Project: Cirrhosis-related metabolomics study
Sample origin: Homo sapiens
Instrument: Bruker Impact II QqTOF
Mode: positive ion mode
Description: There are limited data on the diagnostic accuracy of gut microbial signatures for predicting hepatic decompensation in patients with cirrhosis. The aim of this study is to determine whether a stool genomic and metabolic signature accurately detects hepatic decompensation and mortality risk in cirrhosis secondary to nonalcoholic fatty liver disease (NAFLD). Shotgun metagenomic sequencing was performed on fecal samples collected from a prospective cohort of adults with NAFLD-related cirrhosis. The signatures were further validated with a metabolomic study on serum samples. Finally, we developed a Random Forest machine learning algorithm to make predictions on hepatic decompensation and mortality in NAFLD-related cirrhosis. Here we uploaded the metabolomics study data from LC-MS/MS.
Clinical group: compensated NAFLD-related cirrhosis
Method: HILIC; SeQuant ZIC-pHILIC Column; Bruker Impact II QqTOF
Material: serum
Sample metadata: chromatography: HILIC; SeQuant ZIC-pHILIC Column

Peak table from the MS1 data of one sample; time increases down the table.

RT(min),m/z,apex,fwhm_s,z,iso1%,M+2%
31.37,251.996,6.6e2,21,-,-,-
31.37,128.076,6.0e2,21,-,-,-
31.37,664.467,5.2e2,8,-,-,-
31.38,172.139,5.1e2,3,-,-,-
31.43,432.288,5.1e2,15,-,-,-
31.45,200.170,7.0e2,7,-,-,-
31.46,222.098,5.3e2,13,-,-,-
31.47,345.214,6.9e2,18,-,-,-
31.47,376.350,5.5e2,11,-,-,-
31.47,347.204,4.7e2,6,-,-,-
31.49,476.287,5.2e2,10,-,-,-
31.49,340.044,5.0e2,12,-,-,-
31.49,269.217,4.9e2,19,-,-,-
31.49,155.112,4.7e2,5,-,-,-
31.49,229.206,4.6e2,10,-,-,-
31.50,416.225,1.1e3,40,-,-,-
31.50,314.277,6.1e2,14,-,-,-
31.52,251.191,4.9e2,16,-,-,-
31.52,255.239,4.9e2,8,-,-,-
31.56,115.091,7.0e2,5,-,-,-
31.56,376.351,7.0e2,16,-,-,-
31.56,136.081,4.3e2,7,-,-,-
31.59,128.086,6.2e2,8,-,-,-
31.59,561.321,5.7e2,36,-,-,-
31.59,89.064,5.6e2,15,-,-,-
31.59,244.197,6.1e2,14,-,-,-
31.59,391.292,5.1e2,10,-,-,-
31.62,113.064,6.7e2,26,-,-,-
31.62,432.290,5.6e2,5,-,-,-
31.62,123.087,4.0e2,15,-,-,-
31.62,212.101,1.4e3,90,-,-,-
31.62,147.119,8.3e2,33,-,-,-
31.62,345.215,7.4e2,10,-,-,-
31.62,137.076,4.8e2,6,-,-,-
31.64,136.067,1.1e3,43,-,-,-
31.64,344.235,7.7e2,59,-,-,-
31.67,269.217,6.7e2,9,-,-,-
31.67,348.320,5.5e2,10,-,-,-
31.67,382.092,4.0e2,9,-,-,-
31.67,300.262,3.8e2,10,-,-,-
31.71,205.092,8.5e2,90,-,-,-
31.71,144.988,7.2e2,23,-,-,-
31.73,172.139,6.3e2,14,-,-,-
31.73,368.073,5.1e2,12,-,-,-
31.74,110.065,6.0e2,28,-,-,-
31.78,102.132,8.7e2,163,-,-,-
31.78,73.068,5.6e2,3,-,-,-
31.78,124.044,5.2e2,12,-,-,-
31.79,255.240,6.1e2,13,-,-,-
31.79,244.198,4.9e2,8,-,-,-
31.80,723.949,7.0e2,82,-,-,-
31.80,137.076,6.3e2,13,-,-,-
31.80,340.042,4.7e2,8,-,-,-
31.82,403.101,1.2e3,142,-,-,-
31.82,144.107,8.1e2,89,-,-,-
31.83,128.031,8.6e2,48,-,-,-
31.83,251.995,6.0e2,11,-,-,-
31.83,331.232,4.1e2,3,-,-,-
31.84,109.080,8.4e2,36,-,-,-
31.84,251.192,5.1e2,9,-,-,-
31.84,411.258,4.3e2,9,-,-,-
31.87,115.091,7.1e2,28,-,-,-
31.87,152.087,6.3e2,10,-,-,-
31.91,91.058,7.3e2,46,-,-,-
31.91,109.106,5.4e2,7,-,-,-
31.92,347.206,6.7e2,8,-,-,-
31.92,159.071,5.8e2,26,-,-,-
31.92,200.170,4.8e2,7,-,-,-
31.94,146.087,6.6e2,11,-,-,-
31.94,696.936,6.4e2,6,-,-,-
31.94,432.289,5.8e2,12,-,-,-
31.95,155.111,5.5e2,13,-,-,-
31.96,364.053,5.0e2,11,-,-,-
31.98,368.073,4.6e2,5,-,-,-
31.99,128.076,8.3e2,68,-,-,-
31.99,345.212,8.2e2,25,-,-,-
31.99,435.260,5.2e2,10,-,-,-
32.04,152.087,6.7e2,30,-,-,-
32.04,241.221,5.5e2,11,-,-,-
32.04,244.199,3.8e2,6,-,-,-
32.07,269.217,7.0e2,15,-,-,-
32.11,124.044,6.0e2,14,-,-,-
32.11,126.071,4.2e2,10,-,-,-
32.11,312.209,4.0e2,8,-,-,-
32.12,113.064,7.7e2,10,-,-,-
32.12,393.246,4.2e2,7,-,-,-
32.13,211.176,6.1e2,34,-,-,-
32.14,239.155,9.5e2,26,-,-,-
32.14,163.139,5.0e2,13,-,-,-
32.18,339.353,7.3e2,19,-,-,-
32.18,364.055,4.2e2,5,-,-,-
32.18,115.075,7.4e2,52,-,-,-
32.20,154.066,8.9e2,55,-,-,-
32.23,171.107,6.8e2,12,-,-,-
32.23,496.349,4.7e2,11,-,-,-
32.23,279.240,4.3e2,9,-,-,-
32.24,664.462,6.4e2,9,-,-,-
32.24,314.277,5.0e2,7,-,-,-
32.24,255.238,4.8e2,16,-,-,-
32.26,128.087,8.6e2,52,-,-,-
